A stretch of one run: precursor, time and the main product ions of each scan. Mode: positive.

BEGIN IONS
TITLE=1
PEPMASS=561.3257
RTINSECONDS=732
90.9791 11
158.9675 11
214.8841 9
226.9560 11
279.9041 11
286.9286 10
301.8187 11
324.2011 11
355.0998 11
371.0381 13
375.0003 13
386.2980 12
429.2768 10
433.0165 10
466.2269 12
475.2368 12
519.3619 14
522.6879 11
558.1891 14
559.3813 38
559.5200 100
561.3270 28
END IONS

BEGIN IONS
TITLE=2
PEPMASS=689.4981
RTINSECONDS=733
158.9652 17
202.9892 11
216.9237 12
226.9454 22
233.1854 11
254.9062 12
298.9773 12
346.8840 11
352.9080 11
358.9498 11
399.2436 15
408.9300 13
441.9560 12
462.6582 13
496.9836 13
577.3680 10
578.3618 14
582.8117 12
603.2351 11
686.4423 20
686.4899 12
689.4955 100
END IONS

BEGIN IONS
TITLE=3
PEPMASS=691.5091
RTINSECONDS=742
87.0439 6
158.9625 7
176.0730 7
181.9481 6
184.1374 8
187.0052 7
226.9499 14
283.0515 6
285.8193 6
290.1456 6
336.9326 6
355.9421 6
391.1744 6
421.0079 7
467.2690 6
577.3723 14
579.3853 21
580.3830 7
620.3633 6
689.4962 55
689.6015 7
691.5112 100
END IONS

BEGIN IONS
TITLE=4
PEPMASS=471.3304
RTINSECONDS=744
132.9948 11
165.0949 11
176.0641 13
181.9514 10
184.9886 11
198.9928 13
222.1539 12
230.0329 13
230.1143 11
230.2500 11
268.8504 8
268.9953 10
286.8005 10
303.9774 11
333.0079 14
354.2310 9
371.2332 13
425.2824 8
426.3285 9
469.3180 10
469.3778 11
471.3333 100
END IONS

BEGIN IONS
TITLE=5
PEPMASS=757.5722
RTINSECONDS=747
157.1225 14
176.0633 26
192.1408 17
203.1425 15
216.9229 15
226.9525 27
226.9893 13
268.2256 13
331.1829 15
352.9086 17
386.7951 14
388.2626 14
495.3285 16
496.3333 16
574.3922 14
577.3690 13
645.4108 14
686.9976 18
689.4976 16
692.5056 18
729.6196 14
757.5686 100
END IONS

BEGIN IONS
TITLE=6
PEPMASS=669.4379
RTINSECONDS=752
90.9781 17
110.8565 9
137.0928 9
158.9635 22
176.0692 16
216.9212 10
226.9517 13
226.9858 16
241.0367 13
253.2995 11
270.9714 10
323.0137 9
359.2623 10
449.8053 11
590.3704 9
596.8557 9
665.5120 9
666.7844 10
667.4879 10
667.5289 9
667.5775 10
669.4404 100
END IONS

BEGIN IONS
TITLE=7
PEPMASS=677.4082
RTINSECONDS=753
134.0143 14
174.0532 10
185.8897 8
226.9476 13
252.8720 11
269.0357 9
272.0242 10
289.1242 10
289.9089 11
313.1957 12
343.3452 12
345.2375 12
520.8838 11
536.3317 14
553.6132 9
565.3873 10
603.2238 11
623.4000 10
631.4346 12
632.3940 10
635.5123 10
677.3998 100
END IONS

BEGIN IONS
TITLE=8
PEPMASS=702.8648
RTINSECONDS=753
158.9668 25
163.0017 19
216.9253 18
226.9504 100
226.9943 31
241.0670 15
241.0979 17
294.9384 19
311.8392 18
333.0218 17
362.9321 17
430.9186 20
446.8244 15
452.2742 18
467.8367 16
513.4022 16
633.5271 18
645.3597 58
646.3789 20
698.9637 19
699.4553 15
700.7768 16
END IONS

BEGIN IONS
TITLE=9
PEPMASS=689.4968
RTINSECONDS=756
161.0184 13
176.0643 15
183.2193 13
223.9859 13
226.9605 28
320.9521 12
333.0952 12
419.7989 13
435.8714 14
449.3714 15
507.1750 12
535.3438 14
577.3738 40
578.3871 27
591.3839 15
619.3114 14
619.5687 14
648.5446 13
686.4365 13
686.4730 15
687.4393 15
689.4954 100
END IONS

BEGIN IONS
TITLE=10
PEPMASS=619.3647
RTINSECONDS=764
163.0527 13
176.0418 12
176.0681 11
185.0994 11
226.8868 10
226.9508 20
247.0205 10
265.1375 10
284.8309 10
288.0035 10
299.9735 10
344.7602 10
355.3391 10
408.8933 10
481.1133 13
549.4581 14
550.4446 10
568.4078 12
615.5714 15
617.4595 21
617.5853 13
619.3677 100
END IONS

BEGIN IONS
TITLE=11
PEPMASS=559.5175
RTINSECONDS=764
90.9774 39
134.0191 23
158.9681 20
162.0491 21
184.8912 22
200.9492 20
216.9223 30
218.0778 21
218.9222 29
223.2157 25
226.9467 32
285.8148 22
286.9855 21
301.2074 21
354.9757 21
357.1892 26
416.9074 21
454.1750 20
515.3242 29
556.3395 19
557.4889 21
559.5198 100
END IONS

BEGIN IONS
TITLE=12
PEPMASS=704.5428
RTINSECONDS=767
158.9647 26
190.1244 50
203.1075 26
210.0474 26
229.1347 29
244.1043 26
276.1650 33
286.1461 45
304.1585 66
322.1633 64
332.1472 36
350.1682 39
351.1702 27
362.9276 30
407.3824 28
434.2891 76
434.3372 28
435.2938 41
463.2856 51
546.4230 33
575.4176 30
704.5361 100
END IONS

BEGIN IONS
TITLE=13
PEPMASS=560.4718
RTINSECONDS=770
156.9947 59
158.9699 63
199.1241 49
218.0657 41
226.9513 70
243.1734 54
282.2763 41
316.0765 42
322.7879 53
334.3325 55
341.9652 58
433.3380 50
469.4116 51
473.4862 44
515.1511 49
515.3209 100
516.3168 58
517.3237 46
523.4092 55
557.4457 43
557.4785 54
558.4365 66
END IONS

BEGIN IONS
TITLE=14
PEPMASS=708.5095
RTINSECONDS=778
226.9506 10
322.1620 18
350.1514 13
434.2912 11
439.1969 15
495.2646 55
496.2644 15
505.7297 8
551.3267 100
552.3305 31
553.3441 10
607.3884 96
608.3912 40
608.4582 21
609.3979 13
610.3990 10
644.4825 9
663.4499 75
664.4504 34
688.5099 9
705.4331 9
705.5118 10
END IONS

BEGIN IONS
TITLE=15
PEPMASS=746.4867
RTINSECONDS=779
84.0451 42
84.0962 15
86.1018 16
177.1083 15
350.8105 14
404.9138 16
429.7979 14
495.2666 47
496.2663 23
551.3297 71
552.3318 58
552.3990 15
576.1190 14
607.3905 100
608.3954 46
609.4122 29
663.4498 73
664.4587 64
666.5094 16
685.4545 23
686.4290 18
744.8300 22
END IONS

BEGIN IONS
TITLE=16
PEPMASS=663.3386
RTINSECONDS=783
383.0713 9
439.1306 24
440.1306 13
495.1800 100
496.1827 29
497.1833 7
551.2329 83
552.2359 31
553.2360 8
607.2853 47
608.2880 19
609.2958 5
663.3401 28
END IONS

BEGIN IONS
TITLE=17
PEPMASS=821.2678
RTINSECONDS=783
145.0642 4
244.1242 5
345.6801 4
388.8791 5
685.0118 4
685.3168 100
686.3194 55
686.3970 5
687.3210 14
818.5197 4
END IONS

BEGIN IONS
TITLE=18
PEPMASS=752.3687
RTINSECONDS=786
84.0306 6
115.0553 8
148.0211 6
226.9083 6
283.2129 6
551.2344 16
553.2122 6
554.2272 7
592.2957 6
607.2820 27
608.2862 8
609.2943 6
663.3251 13
664.3488 11
665.3401 13
670.7422 6
685.3138 100
686.3217 43
687.3140 9
689.4186 6
689.5543 6
690.7188 6
END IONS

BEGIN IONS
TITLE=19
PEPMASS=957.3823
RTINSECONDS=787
90.9812 6
158.9675 6
208.2192 6
225.0100 8
226.9525 100
227.9551 8
262.8730 8
290.1595 6
294.9389 16
295.1655 6
295.9447 12
341.1057 5
375.0148 6
381.1996 6
384.0381 6
394.2654 6
549.8684 6
624.8730 6
685.4365 15
686.4401 9
687.4294 6
753.4722 6
END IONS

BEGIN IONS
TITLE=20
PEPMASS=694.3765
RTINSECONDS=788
197.9058 18
200.9177 14
226.9136 69
283.9778 13
287.9391 19
294.8867 15
308.0630 13
313.2974 14
352.8440 26
422.8131 17
443.0591 15
481.0181 16
495.1789 73
551.2311 100
552.2309 46
607.2851 63
608.2902 51
663.3414 62
664.3380 42
665.3571 14
691.3431 16
691.8361 15
END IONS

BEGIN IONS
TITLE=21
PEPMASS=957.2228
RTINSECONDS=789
90.9612 9
132.9674 11
133.9939 11
140.9572 10
158.9382 23
226.9129 100
227.9140 16
252.8419 9
287.1285 9
289.1394 8
292.9170 14
294.8917 27
303.9530 11
342.8600 9
352.1792 9
362.8605 8
480.7653 9
492.8212 12
685.3209 32
753.2879 9
754.3322 9
846.8867 9
END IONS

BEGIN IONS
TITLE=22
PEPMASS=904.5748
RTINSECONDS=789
87.0292 10
205.8558 11
226.9129 24
238.9169 11
241.1390 42
241.9374 13
241.9776 13
242.2429 100
243.2458 27
243.8973 13
362.8650 14
385.0566 12
430.8372 16
498.8164 14
607.2787 16
608.2961 13
642.7814 10
663.3473 39
663.4160 11
664.3383 10
679.3295 12
904.5740 11
END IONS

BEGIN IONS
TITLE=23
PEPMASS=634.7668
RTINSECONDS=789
58.9434 17
90.9612 14
152.8368 17
158.9382 59
168.8705 15
182.8648 12
200.9261 11
226.9144 100
227.2674 11
254.1077 17
264.8787 12
297.9702 14
361.8502 13
362.8617 15
365.8541 11
371.0814 11
457.2416 14
467.8176 13
475.7358 13
523.2343 12
564.6489 11
631.2899 19
END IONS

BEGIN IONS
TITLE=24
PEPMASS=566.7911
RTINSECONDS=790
48.9939 12
57.0212 11
90.9616 35
140.9500 10
158.9384 77
161.0914 10
162.9688 10
174.9556 13
190.8969 9
226.9138 100
228.9206 23
259.8750 10
282.2299 14
284.2425 10
288.1024 11
294.8215 10
310.2578 10
347.9539 9
428.9472 10
487.5045 11
526.3142 12
564.5197 13
END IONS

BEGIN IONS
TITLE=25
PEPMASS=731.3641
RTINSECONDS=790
200.9175 4
226.9141 8
685.3189 6
686.3228 100
687.3245 79
687.4161 5
688.3268 20
END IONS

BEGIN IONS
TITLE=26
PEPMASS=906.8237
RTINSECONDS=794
158.9610 20
192.9177 11
206.8930 13
216.9319 13
226.9504 53
227.0013 13
241.1039 12
242.2834 100
243.2843 31
246.1721 13
247.1705 18
269.9297 10
362.9272 18
427.8680 11
430.9100 22
456.3416 11
552.3337 12
601.8181 11
607.3926 12
634.8842 14
663.4580 14
680.9893 12
END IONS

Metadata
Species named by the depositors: Homo sapiens
Acquired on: maXis
Preparation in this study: Isolates grown on Todd Hewitt agar plates, extracted and analyzed by LC-MS on a maXis qTOF.
Medium: Todd Hewitt agar
Material: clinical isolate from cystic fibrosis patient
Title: CF Strains Todd Hewitt Agar
Accession: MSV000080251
